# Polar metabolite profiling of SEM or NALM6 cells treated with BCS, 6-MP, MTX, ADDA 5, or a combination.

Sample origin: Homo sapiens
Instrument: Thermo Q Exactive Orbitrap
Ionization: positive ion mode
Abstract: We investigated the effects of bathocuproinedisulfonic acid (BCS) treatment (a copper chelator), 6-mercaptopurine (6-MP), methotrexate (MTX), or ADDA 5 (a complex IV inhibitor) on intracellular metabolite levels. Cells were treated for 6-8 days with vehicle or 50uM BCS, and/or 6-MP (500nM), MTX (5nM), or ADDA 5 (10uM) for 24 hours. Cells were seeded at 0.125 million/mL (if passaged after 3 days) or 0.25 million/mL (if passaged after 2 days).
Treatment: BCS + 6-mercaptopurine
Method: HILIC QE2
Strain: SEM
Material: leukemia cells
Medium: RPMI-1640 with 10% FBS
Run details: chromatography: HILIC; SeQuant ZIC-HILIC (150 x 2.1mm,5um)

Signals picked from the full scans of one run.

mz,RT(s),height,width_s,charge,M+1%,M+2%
228.098,360,2.7e5,7,-,-,-
205.119,360,2.7e5,7,-,-,-
251.125,360,2.7e5,13,-,-,-
239.149,360,2.6e5,15,-,-,-
227.103,360,2.5e5,29,-,-,-
218.140,360,2.5e5,7,-,-,-
200.093,360,2.3e5,19,-,-,-
209.092,360,2.1e5,13,-,-,-
141.114,360,2.0e5,40,-,-,-
187.071,360,1.9e5,12,-,-,-
124.064,360,1.8e5,32,-,-,-
295.049,360,1.8e5,13,-,-,-
760.583,363,6.7e5,13,1,41,-
439.063,363,6.3e5,32,-,-,-
283.038,363,5.1e5,20,-,-,-
789.618,363,2.1e5,12,-,-,-
387.103,363,1.9e5,29,-,-,-
335.015,363,1.5e5,34,-,-,-
99.068,365,4.6e5,10,-,-,-
195.135,365,2.1e5,84,-,-,-
96.068,366,4.1e5,47,-,-,-
205.097,368,1.2e6,12,-,-,-
277.103,368,1.8e5,19,-,-,-
433.330,368,1.4e5,101,-,-,-
124.091,369,1.6e6,29,-,-,-
196.060,369,1.5e6,15,-,-,-
216.087,369,1.1e6,19,-,-,-
216.134,369,6.3e5,20,-,-,-
189.074,369,3.3e5,19,-,-,-
173.056,369,2.5e5,34,-,-,-
190.071,369,2.5e5,26,-,-,-
299.123,369,2.3e5,18,-,-,-
186.095,369,2.0e5,50,-,-,-
248.076,369,2.0e5,71,-,-,-
162.090,369,1.7e5,41,-,-,-
168.085,369,1.5e5,32,-,-,-
73.076,371,8.7e5,7,-,-,-
145.097,371,4.4e5,6,-,-,-
82.048,371,2.3e5,31,-,-,-
179.112,371,1.7e5,58,-,-,-
104.053,372,7.5e5,15,-,-,-
194.140,372,6.8e5,25,-,-,-
158.068,372,4.5e5,7,-,-,-
152.054,372,2.8e5,6,-,-,-
163.133,374,1.4e5,76,-,-,-
124.082,375,1.6e6,23,-,-,-
166.109,375,1.5e6,56,-,-,-
76.039,375,1.3e6,7,-,-,-
74.060,375,1.2e6,39,-,-,-
155.093,375,1.2e6,29,-,-,-
124.083,375,1.2e6,16,-,-,-
99.092,375,8.2e5,20,-,-,-
167.129,375,7.5e5,39,-,-,-
150.086,375,3.1e5,20,-,-,-
70.065,375,1.8e5,45,-,-,-
139.106,375,1.5e5,13,-,-,-
156.029,375,1.5e5,18,-,-,-
200.093,375,1.5e5,7,-,-,-
207.135,375,1.4e5,15,-,-,-
199.108,377,1.8e6,20,-,-,-
99.068,377,5.9e5,19,-,-,-
169.145,377,2.3e5,44,-,-,-
137.045,377,2.2e5,16,-,-,-
137.035,377,1.8e5,20,-,-,-
198.105,377,1.5e5,10,-,-,-
141.066,378,1.4e6,9,-,-,-
192.050,378,5.4e5,26,-,-,-
760.583,378,3.8e5,15,-,-,-
788.614,378,3.3e5,15,1,40,-
319.020,378,3.0e5,18,-,-,-
331.113,378,2.5e5,41,-,-,-
361.124,378,2.3e5,52,-,-,-
187.071,378,2.0e5,47,-,-,-
809.976,378,1.5e5,7,-,-,-
365.091,378,1.4e5,19,-,-,-
109.063,379,1.4e6,6,-,-,-
86.096,379,7.7e5,6,-,-,-
160.060,379,6.1e5,23,-,-,-
155.069,379,6.0e5,6,-,-,-
151.062,379,5.4e5,6,-,-,-
172.067,379,1.5e5,18,-,-,-
130.050,381,4.2e5,32,-,-,-
283.092,381,2.4e5,20,-,-,-
399.103,381,1.7e5,13,-,-,-
222.097,382,1.7e6,19,1,10,-
100.063,382,1.6e6,12,-,-,-
418.961,382,1.6e6,10,-,-,-
139.074,382,1.4e6,6,-,-,-
814.933,382,1.1e6,12,1,36,24
319.065,382,7.7e5,18,1,17,-
82.053,382,7.6e5,6,-,-,-
98.048,382,6.7e5,15,-,-,-
262.092,382,6.7e5,25,-,-,-
460.042,382,6.0e5,16,-,-,-
97.064,382,5.7e5,29,-,-,-
217.082,382,5.1e5,32,-,-,-
213.087,382,5.0e5,29,-,-,-
72.068,382,4.6e5,15,-,-,-
445.108,382,4.1e5,18,-,-,-
98.075,382,3.8e5,13,-,-,-
296.131,382,3.5e5,13,-,-,-
149.095,382,3.3e5,15,-,-,-
98.069,382,3.3e5,19,-,-,-
438.124,382,3.2e5,16,-,-,-
289.055,382,2.5e5,18,-,-,-
199.071,382,2.4e5,22,-,-,-
516.038,382,2.4e5,16,-,-,-
385.069,382,2.4e5,32,-,-,-
118.065,382,2.3e5,35,-,-,-
341.047,382,1.8e5,19,-,-,-
460.203,382,1.7e5,13,-,-,-
315.118,382,1.7e5,19,-,-,-
591.084,382,1.6e5,24,-,-,-
273.108,382,1.6e5,28,-,-,-
167.045,382,1.5e5,32,-,-,-
86.084,384,6.2e5,25,-,-,-
113.023,384,5.6e5,23,-,-,-
155.129,384,4.7e5,45,-,-,-
836.913,384,3.4e5,10,1,43,-
174.040,384,2.6e5,46,-,-,-
129.121,384,2.2e5,29,-,-,-
140.044,384,2.2e5,18,-,-,-
220.082,384,2.1e5,44,-,-,-
135.080,384,2.0e5,34,-,-,-
761.585,384,1.5e5,18,-,-,-
154.134,384,1.4e5,24,-,-,-
90.055,385,1.4e6,15,-,-,-
84.044,385,8.7e5,25,-,-,-
233.151,385,2.9e5,35,-,-,-
186.087,385,2.0e5,23,-,-,-
137.090,385,1.6e5,13,-,-,-
103.058,387,9.7e5,9,-,-,-
72.044,387,5.9e5,9,-,-,-
230.066,387,1.5e5,24,-,-,-
232.081,388,1.2e6,37,-,-,-
214.071,388,8.8e5,29,-,-,-
189.087,388,4.9e5,19,-,-,-
317.097,388,4.1e5,22,-,-,-
253.104,388,1.8e5,15,-,-,-
217.046,390,1.6e6,6,-,-,-
256.056,390,1.0e6,6,-,-,-
123.055,390,9.1e5,22,-,-,-
184.108,390,5.1e5,49,-,-,-
428.083,390,4.5e5,6,-,-,-
272.087,390,3.8e5,6,-,-,-
410.073,390,3.6e5,10,-,-,-
233.077,390,3.5e5,21,-,-,-
294.081,390,3.2e5,18,-,-,-
212.055,390,3.0e5,21,-,-,-
126.055,390,2.6e5,25,-,-,-
286.103,390,2.5e5,10,-,-,-
207.088,390,2.4e5,12,-,-,-
273.083,390,2.1e5,18,-,-,-
274.067,390,2.1e5,6,-,-,-
221.103,390,2.1e5,22,-,-,-
240.050,390,2.0e5,13,-,-,-
185.056,390,2.0e5,29,-,-,-
169.097,390,2.0e5,16,-,-,-
147.077,390,1.9e5,12,-,-,-
258.061,390,1.9e5,10,-,-,-
230.103,390,1.8e5,16,-,-,-
367.005,390,1.8e5,18,-,-,-
239.114,390,1.6e5,13,-,-,-
125.107,390,1.5e5,16,-,-,-
135.081,391,1.5e5,10,-,-,-
380.091,396,6.6e5,19,-,-,-
561.074,396,2.4e5,7,-,-,-
177.087,399,1.5e5,45,-,-,-
124.083,402,9.5e5,18,-,-,-
203.139,403,5.2e5,15,-,-,-
152.057,403,3.6e5,18,-,-,-
178.123,403,3.1e5,28,-,-,-
218.066,403,1.9e5,18,-,-,-
99.068,403,1.7e5,7,-,-,-
100.112,405,5.7e5,13,-,-,-
146.045,405,5.2e5,13,-,-,-
126.094,405,2.4e5,30,-,-,-
87.092,406,1.3e6,9,-,-,-
99.079,406,1.1e6,19,-,-,-
119.082,406,8.7e5,10,-,-,-
73.076,406,5.8e5,6,-,-,-
102.066,406,4.6e5,6,-,-,-
99.092,406,3.0e5,16,-,-,-
97.076,408,1.4e6,7,-,-,-
101.035,408,1.1e6,6,-,-,-
74.060,408,9.6e5,7,-,-,-
76.039,408,8.4e5,6,-,-,-
87.055,408,7.6e5,9,-,-,-
115.050,408,6.7e5,6,-,-,-
115.087,408,5.5e5,7,-,-,-
75.055,408,4.0e5,9,-,-,-
86.084,408,3.6e5,9,-,-,-
440.943,408,2.3e5,9,-,-,-
410.101,409,3.4e5,13,-,-,-
182.045,410,1.5e5,21,-,-,-
125.082,413,1.6e6,6,-,-,-
192.124,413,1.0e6,6,-,-,-
134.081,413,3.0e5,22,-,-,-
300.069,413,2.5e5,12,-,-,-
202.119,413,2.3e5,19,-,-,-
